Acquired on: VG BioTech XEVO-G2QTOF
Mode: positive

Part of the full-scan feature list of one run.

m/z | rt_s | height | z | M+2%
174.957 | 768 | 8.5e2 | - | -
201.975 | 768 | 8.3e2 | - | -
117.960 | 768 | 7.6e2 | - | -
167.014 | 768 | 6.6e2 | - | -
236.957 | 768 | 4.0e2 | - | -
231.974 | 768 | 3.6e2 | - | -
99.512 | 769 | 9.1e2 | - | -
143.982 | 769 | 8.4e2 | - | -
165.982 | 769 | 4.3e2 | - | -
203.972 | 769 | 4.2e2 | - | -
102.034 | 769 | 5.5e2 | - | -
302.898 | 769 | 5.1e2 | - | -
258.914 | 769 | 4.0e2 | - | -
286.909 | 769 | 4.0e2 | - | -
284.912 | 769 | 6.8e2 | - | -
180.002 | 769 | 5.5e2 | - | -
153.956 | 769 | 4.2e2 | - | -
169.979 | 769 | 4.0e2 | - | -
256.915 | 769 | 6.3e2 | - | -
91.010 | 769 | 4.7e2 | - | -
154.964 | 770 | 5.3e2 | - | -
165.987 | 770 | 4.5e2 | - | -
106.088 | 770 | 5.3e2 | - | -
158.005 | 770 | 5.4e2 | - | -
182.983 | 771 | 4.4e2 | - | -
224.988 | 771 | 4.6e2 | - | -
115.964 | 771 | 5.6e2 | - | -
201.974 | 771 | 3.5e2 | - | -
130.005 | 771 | 5.9e2 | - | -
169.976 | 772 | 6.2e2 | - | -
224.990 | 772 | 4.7e2 | - | -
182.985 | 772 | 7.6e2 | - | -
167.998 | 772 | 1.1e3 | - | -
149.988 | 772 | 9.4e2 | - | -
143.039 | 772 | 5.2e2 | - | -
102.013 | 772 | 3.9e2 | - | -
165.983 | 773 | 1.0e3 | - | -
140.951 | 773 | 6.0e2 | - | -
130.008 | 773 | 7.5e2 | - | -
154.965 | 773 | 5.7e2 | - | -
174.956 | 773 | 9.6e2 | - | -
176.952 | 773 | 6.5e2 | - | -
172.957 | 774 | 7.6e2 | - | -
172.965 | 774 | 3.6e2 | - | -
223.985 | 774 | 8.7e2 | - | -
90.509 | 774 | 4.3e2 | - | -
156.991 | 774 | 5.0e2 | - | -
258.913 | 774 | 4.3e2 | - | -
249.909 | 774 | 3.6e2 | - | -
284.912 | 774 | 7.2e2 | - | -
160.982 | 775 | 5.3e2 | - | -
282.908 | 775 | 5.6e2 | - | -
249.913 | 775 | 5.5e2 | - | -
149.992 | 775 | 3.9e2 | - | -
354.837 | 775 | 3.8e2 | - | -
253.912 | 775 | 3.6e2 | - | -
249.917 | 775 | 5.7e2 | - | -
282.921 | 775 | 4.0e2 | - | -
169.973 | 776 | 6.5e2 | - | -
223.987 | 776 | 6.2e2 | - | -
256.913 | 776 | 5.7e2 | - | -
223.989 | 777 | 6.6e2 | - | -
90.506 | 777 | 6.6e2 | - | -
223.994 | 777 | 4.7e2 | - | -
158.006 | 777 | 9.3e2 | - | -
254.915 | 777 | 7.1e2 | - | -
195.993 | 777 | 6.8e2 | - | -
149.988 | 777 | 5.7e2 | - | -
140.951 | 777 | 6.7e2 | - | -
130.008 | 777 | 8.4e2 | - | -
202.952 | 777 | 4.2e2 | - | -
167.996 | 777 | 3.9e2 | - | -
109.023 | 777 | 3.9e2 | - | -
143.039 | 778 | 4.1e2 | - | -
141.982 | 778 | 3.7e2 | - | -
144.982 | 778 | 6.2e2 | - | -
102.013 | 779 | 4.6e2 | - | -
98.512 | 779 | 5.7e2 | - | -
110.521 | 780 | 8.6e2 | - | -
202.952 | 780 | 5.6e2 | - | -
159.968 | 781 | 4.6e2 | - | -
242.890 | 781 | 3.8e2 | - | -
159.964 | 781 | 5.9e2 | - | -
183.985 | 781 | 3.9e2 | - | -
172.956 | 781 | 3.7e2 | - | -
186.981 | 781 | 5.1e2 | - | -
199.989 | 781 | 4.4e2 | - | -
165.985 | 782 | 4.0e2 | - | -
219.927 | 782 | 3.6e2 | - | -
169.966 | 782 | 6.9e2 | - | -
130.007 | 782 | 5.1e2 | - | -
199.984 | 783 | 3.9e2 | - | -
111.984 | 783 | 4.0e2 | - | -
199.991 | 783 | 4.4e2 | - | -
97.968 | 783 | 3.7e2 | - | -
199.987 | 784 | 4.8e2 | - | -
142.962 | 784 | 3.8e2 | - | -
183.987 | 784 | 4.3e2 | - | -
186.981 | 785 | 4.7e2 | - | -
90.506 | 785 | 4.1e2 | - | -
241.887 | 785 | 6.0e2 | 1 | -
139.964 | 785 | 4.3e2 | - | -
143.959 | 785 | 4.1e2 | - | -
159.967 | 786 | 7.2e2 | - | -
169.966 | 787 | 6.0e2 | - | -
182.962 | 787 | 6.4e2 | - | -
156.966 | 787 | 4.8e2 | - | -
180.988 | 787 | 4.8e2 | - | -
143.960 | 788 | 3.9e2 | - | -
125.963 | 788 | 3.6e2 | - | -
97.965 | 788 | 3.7e2 | - | -
241.887 | 788 | 3.8e2 | - | -
199.987 | 788 | 6.5e2 | - | -
139.962 | 788 | 5.3e2 | - | -
90.509 | 789 | 3.8e2 | - | -
169.965 | 789 | 4.2e2 | - | -
154.966 | 789 | 7.2e2 | - | -
156.964 | 789 | 5.0e2 | - | -
110.519 | 789 | 3.9e2 | - | -
142.960 | 790 | 4.4e2 | - | -
169.977 | 790 | 1.0e3 | 1 | -
110.521 | 791 | 3.5e2 | - | -
169.977 | 791 | 8.9e2 | - | -
156.967 | 791 | 6.3e2 | - | -
186.979 | 791 | 4.1e2 | - | -
126.971 | 792 | 4.3e2 | - | -
142.961 | 792 | 6.6e2 | - | -
154.966 | 793 | 5.6e2 | - | -
159.970 | 793 | 4.1e2 | - | -
169.976 | 794 | 8.3e2 | - | -
128.972 | 794 | 3.8e2 | - | -
258.885 | 795 | 3.6e2 | - | -
202.955 | 795 | 3.9e2 | - | -
156.965 | 795 | 5.8e2 | - | -
169.979 | 796 | 7.7e2 | 1 | -
199.990 | 796 | 4.0e2 | - | -
158.004 | 796 | 6.4e2 | - | -
163.941 | 796 | 3.7e2 | - | -
96.961 | 796 | 5.4e2 | - | -
183.984 | 796 | 3.6e2 | - | -
193.926 | 796 | 3.6e2 | - | -
202.953 | 797 | 4.3e2 | - | -
171.991 | 797 | 6.9e2 | 1 | -
159.966 | 797 | 9.0e2 | - | -
199.986 | 797 | 4.7e2 | - | -
139.960 | 797 | 3.8e2 | - | -
202.951 | 798 | 4.0e2 | - | -
159.969 | 798 | 6.6e2 | - | -
258.884 | 799 | 4.4e2 | - | -
202.954 | 799 | 3.7e2 | - | -
186.980 | 800 | 3.5e2 | - | -
258.887 | 800 | 3.7e2 | - | -
169.977 | 800 | 6.9e2 | - | -
154.966 | 801 | 4.8e2 | - | -
258.882 | 801 | 3.6e2 | 1 | -
159.969 | 801 | 6.0e2 | 1 | -
182.963 | 801 | 4.9e2 | - | -
156.966 | 802 | 4.8e2 | - | -
145.930 | 802 | 4.9e2 | - | -
118.946 | 802 | 4.6e2 | - | -
159.968 | 803 | 7.1e2 | - | -
258.888 | 803 | 3.6e2 | - | -
158.004 | 803 | 3.5e2 | - | -
142.957 | 804 | 3.6e2 | - | -
159.970 | 805 | 5.2e2 | - | -
97.968 | 805 | 7.3e2 | - | -
145.930 | 805 | 4.5e2 | - | -
139.963 | 805 | 6.8e2 | - | -
143.959 | 806 | 8.1e2 | - | -
96.961 | 806 | 4.9e2 | - | -
182.961 | 806 | 3.8e2 | - | -
159.968 | 807 | 7.6e2 | - | -
163.939 | 807 | 5.0e2 | - | -
258.887 | 807 | 3.9e2 | - | -
184.986 | 807 | 6.6e2 | - | -
186.982 | 808 | 3.8e2 | - | -
163.939 | 808 | 6.4e2 | - | -
158.002 | 809 | 3.7e2 | - | -
171.994 | 809 | 4.9e2 | - | -
154.967 | 809 | 3.7e2 | - | -
96.961 | 812 | 3.9e2 | - | -
117.934 | 812 | 5.4e2 | - | -
145.929 | 812 | 5.1e2 | - | -
142.960 | 813 | 6.6e2 | - | -
159.968 | 814 | 1.0e3 | 1 | -
146.936 | 814 | 4.0e2 | - | -
184.984 | 814 | 5.4e2 | - | -
184.986 | 815 | 6.4e2 | - | -
154.989 | 815 | 3.5e2 | - | -
163.940 | 816 | 8.8e2 | - | -
139.965 | 817 | 6.1e2 | - | -
184.988 | 818 | 4.1e2 | - | -
184.983 | 818 | 4.9e2 | - | -
107.950 | 818 | 4.1e2 | - | -
136.952 | 819 | 5.0e2 | - | -
145.929 | 819 | 4.7e2 | - | -
145.927 | 820 | 4.1e2 | - | -
97.969 | 820 | 7.5e2 | - | -
145.931 | 820 | 4.1e2 | - | -
184.984 | 821 | 3.9e2 | - | -
